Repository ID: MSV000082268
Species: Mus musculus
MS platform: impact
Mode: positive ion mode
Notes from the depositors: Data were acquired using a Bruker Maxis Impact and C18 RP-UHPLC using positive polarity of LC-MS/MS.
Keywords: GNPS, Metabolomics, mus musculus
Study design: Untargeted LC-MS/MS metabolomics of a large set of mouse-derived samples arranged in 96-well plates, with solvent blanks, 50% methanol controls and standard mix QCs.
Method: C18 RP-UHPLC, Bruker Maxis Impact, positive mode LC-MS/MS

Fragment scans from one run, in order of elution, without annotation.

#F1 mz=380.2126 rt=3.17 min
86.0951 33
119.0468 6
136.0732 100
137.0570 31
147.0409 9
157.1308 20
179.0672 66
196.0936 100
197.0968 8
267.1305 12

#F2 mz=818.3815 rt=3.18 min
169.1307 15
197.1253 18
217.1303 13
245.1248 18
249.1061 17
326.1663 31
493.2225 88
494.2252 23
622.2629 14
818.3814 100

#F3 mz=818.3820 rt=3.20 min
169.1309 19
197.1254 21
217.1303 16
245.1250 23
249.1057 21
326.1665 36
493.2226 96
494.2256 25
622.2629 15
818.3813 100

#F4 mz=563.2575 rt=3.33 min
120.0817 100
121.0850 9
136.0769 83
137.0800 7
182.0834 14
207.1152 64
208.1191 8
235.1108 25
283.1478 11
329.1534 31

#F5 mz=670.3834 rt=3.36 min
129.1042 90
200.1075 93
201.0915 100
216.1025 78
216.1389 59
218.1174 42
226.1237 79
354.2216 63
530.3047 63
643.3916 76

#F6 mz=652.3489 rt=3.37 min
136.0786 20
183.1531 23
211.1483 33
233.1335 10
261.1290 10
279.1404 100
280.1438 17
374.2164 15
442.2075 13
652.3492 26

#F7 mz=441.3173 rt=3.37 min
70.0664 10
86.0980 13
183.1530 100
184.1566 12
199.1846 9
211.1486 37
212.1523 5
227.1811 4
231.1752 11
324.2350 5

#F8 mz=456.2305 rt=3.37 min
86.0980 19
110.0739 31
120.0829 100
129.1042 67
136.0781 15
167.0868 27
185.0951 18
195.0930 22
226.1610 17
240.1395 20

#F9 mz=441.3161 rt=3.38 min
70.0665 14
86.0979 18
120.0827 6
129.1037 8
183.1525 100
184.1552 11
199.1837 11
211.1480 35
212.1520 5
231.1741 11

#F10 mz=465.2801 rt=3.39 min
86.0977 7
110.0727 8
120.0825 12
129.1037 10
136.0777 100
137.0811 11
171.1165 3
193.1009 22
221.0963 5
295.1706 8

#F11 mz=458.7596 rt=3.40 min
84.0816 15
86.0982 23
110.0727 33
120.0827 100
129.1039 60
136.0770 13
167.0958 11
195.0896 11
201.1275 10
240.1388 15

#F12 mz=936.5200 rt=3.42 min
173.1293 21
226.1196 17
354.2164 29
524.3192 16
732.4334 27
732.9384 21
781.9697 40
782.4710 29
782.9716 16
936.5172 100

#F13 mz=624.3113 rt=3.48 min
129.1004 2
455.9824 2
475.9871 3
477.9836 4
540.0002 10
558.0107 3
622.0226 100

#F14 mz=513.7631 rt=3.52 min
136.0723 100
155.0776 34
156.0731 65
183.1447 19
217.1287 54
235.1388 30
337.2162 33
365.2108 20
366.2072 19
423.2255 21

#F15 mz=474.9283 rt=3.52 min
84.0779 12
86.0945 34
110.0683 13
120.0777 100
129.0989 73
130.0467 60
136.0721 43
147.0725 36
183.1440 12
244.1251 20

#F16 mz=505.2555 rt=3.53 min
70.0631 33
86.0943 63
120.0774 45
129.0987 83
136.0726 36
143.1134 38
171.1082 25
199.1029 100
215.1338 24
227.0976 94

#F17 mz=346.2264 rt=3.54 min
86.0941 67
87.0973 8
128.1037 6
129.0975 7
146.1133 100
147.1174 9
173.1244 69
174.1242 7
201.1184 7
233.1438 41

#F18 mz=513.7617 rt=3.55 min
136.0717 100
155.0772 35
156.0726 64
183.1442 17
217.1276 47
235.1382 23
337.2151 32
365.2091 17
366.2057 18
423.2241 19

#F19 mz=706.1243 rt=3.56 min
129.0983 64
130.0457 29
144.0604 100
147.0721 54
161.0877 88
173.1243 89
201.1192 27
226.1119 67
354.2052 28
425.2385 25

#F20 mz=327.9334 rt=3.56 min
84.0786 21
86.0936 91
110.0684 100
120.0772 17
129.0989 45
130.0627 25
146.1137 51
157.1288 54
159.0859 22
222.0949 39

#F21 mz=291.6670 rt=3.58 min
70.0633 6
103.0509 9
112.0839 12
120.0774 100
121.0801 7
185.0985 12
194.1119 7
211.1391 7
253.1595 39
259.1492 10

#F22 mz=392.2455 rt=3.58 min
86.0941 100
120.0772 15
130.0620 14
132.0773 10
158.0927 8
159.0883 32
160.0900 11
166.0832 8
170.0558 10
199.1761 39

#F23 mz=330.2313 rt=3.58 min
86.0940 100
87.0975 4
110.0681 8
130.0581 5
146.1134 97
147.1175 5
157.1295 46
158.1323 6
185.1244 8
217.1479 14

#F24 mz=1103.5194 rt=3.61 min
327.1274 12
369.2060 8
426.1940 6
497.2617 9
660.3208 7
678.3315 100
679.3350 37
680.3354 8
777.3976 9
1103.5187 37

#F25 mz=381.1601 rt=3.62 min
86.0941 8
91.0520 18
119.0462 14
120.0780 24
136.0720 100
180.0991 13
233.1006 8
299.1325 11
313.1394 10
321.1443 16

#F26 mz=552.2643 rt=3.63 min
129.0993 12
136.0724 100
165.0515 12
182.0774 15
183.1455 24
211.1404 13
268.1616 13
293.1077 11
299.1337 43
327.1269 22

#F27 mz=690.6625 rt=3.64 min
120.0785 53
226.1137 28
269.1011 34
296.1561 26
323.1646 25
331.1549 45
380.1643 28
397.1596 24
428.2066 100
673.3337 32

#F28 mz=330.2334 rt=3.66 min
86.0945 74
87.0966 2
146.1143 100
147.1169 6
157.1304 32
158.1345 3
185.1250 8
217.1506 16
218.1535 2

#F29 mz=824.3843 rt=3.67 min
120.0779 9
226.1143 11
278.1457 6
296.1560 8
323.1661 12
331.1565 34
395.2225 10
428.2073 100
429.2098 24
526.2618 10

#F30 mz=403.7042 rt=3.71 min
70.0641 16
120.0787 100
121.0818 10
136.0741 18
141.1005 13
169.0944 12
217.1309 27
219.1469 48
245.1108 35
247.1409 23

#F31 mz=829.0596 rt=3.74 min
120.0784 11
195.1109 11
226.1150 20
278.1457 10
323.1675 21
345.1719 32
395.2239 14
442.2239 100
443.2267 24
526.2632 12

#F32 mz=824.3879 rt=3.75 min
120.0788 15
226.1158 19
296.1573 13
323.1671 19
331.1571 33
395.2233 16
428.2083 100
429.2114 24
442.2244 46
526.2608 15

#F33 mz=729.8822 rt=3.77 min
136.0734 100
169.1311 26
181.0949 57
197.1269 19
275.1000 17
292.1259 88
421.1670 39
519.8034 21
672.3766 18
729.8814 21

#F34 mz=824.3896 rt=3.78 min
120.0785 9
226.1157 14
296.1565 10
323.1675 14
331.1581 31
395.2242 13
428.2091 100
429.2120 23
442.2261 14
526.2642 11

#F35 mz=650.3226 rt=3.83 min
159.0892 100
170.0578 19
204.1104 17
276.1313 25
277.1147 20
294.1420 13
298.1151 19
315.1412 30
446.1656 14
480.2189 12

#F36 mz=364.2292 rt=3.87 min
86.0975 10
103.0547 3
120.0822 100
121.0844 6
146.1193 36
147.1226 3
157.1350 5
191.1212 11
217.1575 6

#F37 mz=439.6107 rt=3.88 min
84.0827 14
86.0977 22
110.0732 20
120.0817 100
129.1037 82
166.0885 28
229.0970 11
235.1106 11
242.1883 10
342.1825 12

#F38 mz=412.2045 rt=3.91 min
120.0820 100
121.0846 10
130.0668 8
158.1003 11
159.0940 22
175.1204 7
180.1037 6
203.1238 8
344.1765 11
361.2046 15

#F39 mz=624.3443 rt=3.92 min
110.0723 3
116.0715 4
189.0896 2
217.0853 3
393.9776 2
455.9960 2
477.9952 4
540.0142 10
558.0254 3
622.0384 100

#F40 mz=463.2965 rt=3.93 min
86.0970 22
120.0815 100
121.0846 10
132.1025 4
191.1196 89
192.1229 11
219.1149 40
220.1177 5
233.1671 10
245.1884 21

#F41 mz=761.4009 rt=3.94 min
120.0812 45
295.1430 41
323.1747 57
380.1758 46
392.1977 100
397.1697 42
410.2085 53
485.2461 51
640.3726 47
747.8763 46

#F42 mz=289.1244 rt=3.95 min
89.0386 2
117.0351 4
123.0443 2
135.0453 14
145.0294 10
153.0193 100
154.0227 5
163.0402 45
164.0417 3
179.0358 4

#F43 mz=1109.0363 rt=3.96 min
183.1492 15
211.1444 25
212.1037 44
415.2354 100
416.2393 24
422.2424 15
950.9621 40
951.4622 36
951.9646 21
1109.0353 71

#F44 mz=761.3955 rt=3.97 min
295.1389 51
323.1738 80
380.1737 65
392.1945 100
410.2047 64
485.2407 64
640.3688 73
673.3438 71
682.8542 50
747.8724 58

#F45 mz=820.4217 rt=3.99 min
217.1330 11
245.1272 9
247.1433 10
259.1281 100
260.1313 13
318.1802 9
503.2485 29
504.2514 9
574.2849 10
820.4214 12

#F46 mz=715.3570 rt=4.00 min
136.0748 72
233.1279 100
261.1217 61
262.1038 25
345.1445 39
357.1516 24
442.1962 99
470.2325 24
545.2326 32
617.3014 35

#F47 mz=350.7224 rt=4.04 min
86.0948 11
130.0615 20
159.0892 48
185.1006 27
198.1230 10
211.1392 11
253.1606 100
254.1622 10
270.1859 31
298.1628 10

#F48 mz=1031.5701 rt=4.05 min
126.0188 11
337.2452 6
355.2554 7
462.2580 33
463.2606 10
480.2685 100
481.2712 28
482.2705 7
498.2778 15
499.2809 5

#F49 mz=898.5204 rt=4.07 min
342.1741 5
392.1844 6
455.2556 6
601.3215 100
602.3246 35
603.3268 7
640.3538 9
700.3881 8
752.4542 5
898.5204 19

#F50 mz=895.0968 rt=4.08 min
323.1641 10
392.1842 14
410.1949 9
455.2552 7
491.2498 7
601.3215 100
602.3245 23
640.3527 23
641.3548 7
700.3868 8

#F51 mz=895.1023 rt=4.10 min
323.1657 38
392.1864 48
395.2229 18
410.1971 35
491.2542 24
601.3250 100
602.3289 28
640.3568 72
641.3608 26
673.3262 16

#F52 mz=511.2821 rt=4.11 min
126.0195 30
227.1398 27
253.1550 16
317.2216 29
335.2321 100
336.2349 15
353.2417 42
460.2451 38
478.2551 32
496.2641 12

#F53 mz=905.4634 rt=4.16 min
227.0988 34
245.1237 17
268.1612 19
326.1662 37
330.1971 18
491.2416 100
492.2461 27
735.3586 60
736.3621 27
905.4624 32

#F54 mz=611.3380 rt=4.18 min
169.1305 18
197.1256 38
245.1098 100
246.1131 14
296.1930 34
342.1757 23
395.2586 16
427.2656 10
455.2572 15
583.3137 17

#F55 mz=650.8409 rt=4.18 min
136.0729 54
155.0788 38
212.0997 69
217.1297 51
235.1400 45
245.1241 41
337.2181 100
365.2134 73
430.2230 90
609.3309 37

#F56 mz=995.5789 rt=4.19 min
197.1253 6
296.1927 16
395.2597 9
455.2585 5
492.3112 6
601.3254 100
602.3282 35
603.3309 7
700.3922 7
995.5770 51

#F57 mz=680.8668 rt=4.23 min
70.0639 6
110.0692 8
189.0841 8
217.0784 17
229.1511 100
230.1544 14
251.1464 6
316.1448 5
607.3109 4
672.3076 5

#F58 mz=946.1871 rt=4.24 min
136.0733 38
199.1045 28
249.1560 73
277.1504 32
330.1974 100
331.2004 19
405.2074 31
431.2442 28
462.2281 19
641.3779 36

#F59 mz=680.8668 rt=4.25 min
70.0637 6
110.0690 9
171.0733 5
189.0839 8
217.0789 18
229.1511 100
230.1543 15
251.1469 7
316.1454 6
672.3094 5

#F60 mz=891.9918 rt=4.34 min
136.0734 62
169.1309 21
181.0950 40
197.1259 19
292.1252 100
342.2343 40
421.1668 71
681.4102 31
681.9114 20
891.9911 88

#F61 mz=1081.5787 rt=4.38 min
308.1930 7
330.1998 5
340.1578 5
360.1873 3
427.2501 100
428.2523 24
429.2581 4
453.2419 3
462.2612 11
480.2692 4

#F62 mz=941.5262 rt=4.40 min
136.0732 35
181.0948 22
292.1259 66
421.1671 57
441.3019 23
730.3688 18
730.9438 18
731.4451 16
825.9445 16
941.5253 100

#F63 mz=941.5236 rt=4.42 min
136.0730 44
181.0946 29
292.1251 78
421.1663 62
441.3008 25
730.3658 19
730.9424 20
731.4437 17
825.9402 16
941.5229 100

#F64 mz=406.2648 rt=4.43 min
86.0954 28
87.0980 5
120.0789 100
121.0805 5
146.1146 17
223.1439 3
233.1596 21
234.1602 5
259.1988 3

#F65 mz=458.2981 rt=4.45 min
110.0689 15
166.0582 24
183.1463 24
211.1413 15
223.1518 24
234.1197 21
251.1463 100
364.2288 66
365.2324 15
376.1923 43

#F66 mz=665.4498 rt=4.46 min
183.1460 63
211.1407 92
212.1440 11
245.1817 14
324.2233 18
342.2336 100
343.2363 20
421.2746 12
455.3156 9
665.4492 53

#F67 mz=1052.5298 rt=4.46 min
227.0991 24
326.1664 33
471.2168 17
491.2429 100
492.2458 28
570.2836 19
735.3598 89
736.3632 40
806.3961 25
1052.5299 67

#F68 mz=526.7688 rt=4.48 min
120.0784 100
166.0836 32
169.0956 17
199.1045 21
217.1299 40
219.1462 35
227.0987 49
245.1242 38
247.1392 25
471.2160 13

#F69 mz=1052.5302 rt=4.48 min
227.0989 27
326.1663 35
471.2167 16
491.2425 100
492.2459 25
570.2825 18
735.3594 82
736.3625 36
806.3953 22
1052.5303 54

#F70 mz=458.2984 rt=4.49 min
110.0693 22
166.0591 22
183.1451 28
211.1395 19
223.1520 44
234.1205 27
251.1459 100
364.2282 75
365.2329 20
376.1913 40

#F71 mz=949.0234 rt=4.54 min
197.1252 34
211.1401 28
279.1291 83
292.1240 29
307.1239 100
436.1660 53
441.2988 44
730.9407 36
731.4446 28
949.0221 98

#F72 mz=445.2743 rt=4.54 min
130.0619 20
159.0894 48
170.0575 13
187.0850 23
200.1397 23
217.0802 12
227.1527 13
272.1737 26
371.2510 100
372.2565 39

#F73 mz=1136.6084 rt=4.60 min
147.0732 7
260.1562 8
342.1760 10
455.2589 12
601.3254 100
602.3284 34
603.3314 7
638.3413 7
700.3898 8
1032.5927 9

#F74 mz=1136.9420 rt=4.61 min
147.0738 7
260.1562 9
342.1762 10
455.2589 12
601.3253 100
602.3276 32
603.3303 7
638.3414 7
700.3916 7
1032.5944 9

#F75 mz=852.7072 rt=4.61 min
130.0475 30
147.0737 61
217.1295 27
235.1409 29
260.1563 38
342.1747 41
455.2578 31
601.3259 100
602.3312 32
638.3428 27

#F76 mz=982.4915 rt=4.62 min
120.0779 12
226.1152 10
323.1664 12
331.1554 22
395.2236 6
428.2080 100
429.2104 23
442.2241 8
526.2624 8
575.2766 7

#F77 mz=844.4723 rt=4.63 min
183.1462 35
187.1412 100
188.1447 11
211.1407 37
215.1358 46
245.1823 11
342.2338 94
343.2366 20
431.2074 15
844.4722 15

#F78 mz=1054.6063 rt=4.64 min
136.0728 27
199.1770 21
227.1720 39
292.1244 44
421.1658 39
441.3011 34
518.2893 28
647.3298 76
648.3339 27
1054.6053 100

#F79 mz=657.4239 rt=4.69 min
159.0888 100
160.0919 10
199.1779 17
227.1719 25
272.1716 45
273.1750 8
300.1664 28
413.2490 32
414.2482 11
431.2595 7

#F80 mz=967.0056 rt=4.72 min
227.0996 74
235.1411 39
296.1933 34
326.1662 46
342.1753 33
455.2589 45
475.2144 99
583.3152 100
584.3181 39
638.3406 41

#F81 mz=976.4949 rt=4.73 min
136.0724 64
217.1299 79
235.1403 100
245.1246 50
263.1354 65
340.1567 46
428.2081 34
475.2164 40
700.3476 34
700.8474 31

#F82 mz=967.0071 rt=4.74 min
199.1044 34
217.1308 35
227.0989 89
235.1409 44
263.1362 34
326.1660 51
455.2573 42
475.2152 85
583.3154 100
638.3427 45

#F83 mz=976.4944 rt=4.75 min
136.0735 57
217.1308 54
235.1403 100
245.1239 45
263.1349 56
340.1569 40
360.1870 31
475.2176 36
700.3480 28
710.0240 38

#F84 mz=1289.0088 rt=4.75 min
227.0994 38
326.1668 34
455.2596 13
475.2153 100
476.2177 24
583.3160 54
584.3188 19
1032.5955 12
1057.5262 27
1058.5298 16

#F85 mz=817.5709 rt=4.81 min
159.1145 4
337.2474 11
338.2510 3
355.2583 100
356.2617 26
357.2646 3
371.2523 3
373.2683 58
374.2714 14
391.2785 2

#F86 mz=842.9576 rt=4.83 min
147.0732 39
260.1564 19
340.1558 26
342.1778 26
431.2715 100
432.2775 29
453.2423 16
455.2595 25
601.3284 57
602.3305 23

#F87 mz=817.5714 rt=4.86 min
159.1145 4
337.2473 14
338.2515 4
353.2433 4
355.2583 100
356.2616 26
357.2647 3
373.2687 71
374.2721 18
391.2782 5

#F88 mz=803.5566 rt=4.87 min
323.2316 6
341.2429 100
342.2463 24
343.2497 3
355.2580 8
359.2533 49
360.2570 11
373.2683 6
377.2642 6
412.2998 5

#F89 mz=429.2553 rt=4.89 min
197.1299 7
335.2329 20
336.2354 9
353.2437 42
354.2471 14
371.2533 8
372.2582 6
409.2013 9
427.2107 39
429.2560 100

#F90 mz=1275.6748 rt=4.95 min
227.0990 32
326.1668 30
475.2149 100
476.2175 20
583.3144 68
584.3176 25
638.3420 25
1032.5919 25
1057.5221 32
1058.5237 17

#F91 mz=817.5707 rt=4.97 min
159.1144 6
337.2473 14
338.2512 4
355.2584 100
356.2614 26
357.2648 3
373.2686 73
374.2722 19
391.2791 21
392.2823 6

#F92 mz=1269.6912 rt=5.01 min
227.0991 31
326.1661 36
457.2593 100
458.2626 21
583.3156 56
584.3191 23
638.3408 28
1032.5935 24
1039.5675 31
1040.5712 15

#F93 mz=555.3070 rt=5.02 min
163.1442 4
181.1174 4
261.1792 4
283.2388 6
307.2376 6
325.2478 20
326.2522 4
343.2588 100
344.2613 30
504.3106 4

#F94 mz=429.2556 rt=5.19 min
147.1153 17
161.1287 12
247.1654 15
261.1811 11
355.2589 100
356.2614 36
373.2691 37
374.2719 14
411.2150 16
429.2536 78

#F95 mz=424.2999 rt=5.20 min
147.1137 9
213.1601 7
245.1493 6
247.1641 6
337.2471 7
355.2580 100
356.2617 19
371.2522 9
373.2680 19
411.2169 7

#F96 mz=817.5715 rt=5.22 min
245.1499 2
337.2480 4
355.2587 100
356.2619 29
357.2648 3
373.2690 62
374.2722 18
375.2751 2

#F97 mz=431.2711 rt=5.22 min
199.1439 5
213.1603 5
355.2583 54
356.2616 22
357.2672 4
393.2041 5
411.2155 19
412.2185 6
429.2262 21
431.2708 100

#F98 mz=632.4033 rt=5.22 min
337.2477 4
355.2585 100
356.2618 26
357.2659 3
373.2683 13
447.2344 16
448.2393 5
465.2459 52
466.2489 14
483.2568 11

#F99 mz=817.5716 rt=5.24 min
245.1497 2
337.2481 4
355.2585 100
356.2617 27
357.2646 3
373.2690 53
374.2722 15

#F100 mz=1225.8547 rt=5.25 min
355.2585 58
356.2619 14
373.2689 100
374.2722 25
375.2745 3
391.2791 7
799.5614 6
800.5645 3
817.5708 20
818.5740 11

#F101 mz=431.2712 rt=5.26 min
121.0978 2
173.1274 2
337.2484 2
355.2562 12
356.2625 5
357.2666 2
393.2059 3
411.2160 6
429.2279 7
431.2701 100

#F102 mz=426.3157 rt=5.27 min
133.1009 6
145.0997 7
159.1139 7
199.1465 9
213.1601 7
245.1510 9
355.2585 100
356.2609 29
357.2675 5
373.2665 11

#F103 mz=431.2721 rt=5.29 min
107.0825 7
145.0998 16
159.1138 11
213.1612 13
215.1741 7
239.1779 7
255.2053 6
305.2075 8
413.3011 30
431.2699 100

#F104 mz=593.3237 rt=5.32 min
124.0731 12
180.0990 100
181.1023 15
197.0783 6
303.1663 61
304.1686 12
343.1611 20
344.1673 13
468.2457 10
469.2488 5

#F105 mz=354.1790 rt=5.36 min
95.0832 52
107.0836 55
119.0840 48
121.0987 45
133.0996 69
135.1142 94
147.1142 83
149.1296 50
161.1303 100
215.1766 51

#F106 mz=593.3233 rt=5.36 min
124.0733 4
180.0991 100
181.1022 10
303.1655 39
304.1704 6
305.1797 5
345.1748 4
357.2744 9
358.2780 6
470.2563 7

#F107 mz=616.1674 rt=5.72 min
331.9464 3
507.2899 4
539.9979 6
555.1647 2
557.1576 35
558.0079 2
558.1590 12
559.1530 3
614.1683 6
616.1699 100

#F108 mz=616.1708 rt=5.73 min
86.0940 3
507.2870 5
539.9954 4
557.1553 34
558.0186 4
558.1598 13
559.1615 3
614.1706 6
616.1697 100

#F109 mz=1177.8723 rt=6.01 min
339.2644 6
357.2751 100
358.2783 28
359.2813 3
375.2853 19
376.2885 5
767.5732 3
785.5836 16
786.5873 9
787.5909 2

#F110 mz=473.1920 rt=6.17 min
95.0841 8
109.1002 9
121.0999 4
123.1146 5
263.2288 4
299.2516 9
306.2753 10
337.2026 6
337.2693 100
473.1912 13

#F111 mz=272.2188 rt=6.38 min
71.0842 5
81.0689 8
83.0842 4
85.0991 5
90.0535 100
91.0555 3
95.0839 20
109.0989 13
123.1115 3
183.1716 4

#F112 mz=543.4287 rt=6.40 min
90.0533 56
91.0564 2
95.0835 3
183.1727 8
184.0698 8
272.2183 100
273.2224 13
499.2053 5

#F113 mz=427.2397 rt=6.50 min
149.0935 43
189.1272 25
203.1383 8
351.1853 5
393.2581 8
411.3567 5
427.2391 100

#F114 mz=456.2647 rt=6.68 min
121.0617 10
133.0973 9
149.0967 7
165.0881 10
171.0591 6
453.2564 56
453.7567 31
454.2511 7
456.2648 100

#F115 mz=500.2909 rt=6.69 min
337.2690 15
475.1932 6
497.2794 11
497.3535 6
497.7853 18
498.3683 6
500.2917 100

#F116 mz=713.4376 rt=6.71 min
713.4363 100

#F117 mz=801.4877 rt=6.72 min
669.4147 1
685.3856 1
801.4872 100

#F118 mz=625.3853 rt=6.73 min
393.9673 1
455.9836 1
475.9879 1
477.9823 2
539.9994 5
541.0034 1
558.0096 1
622.0219 33
623.0240 9
625.3849 100
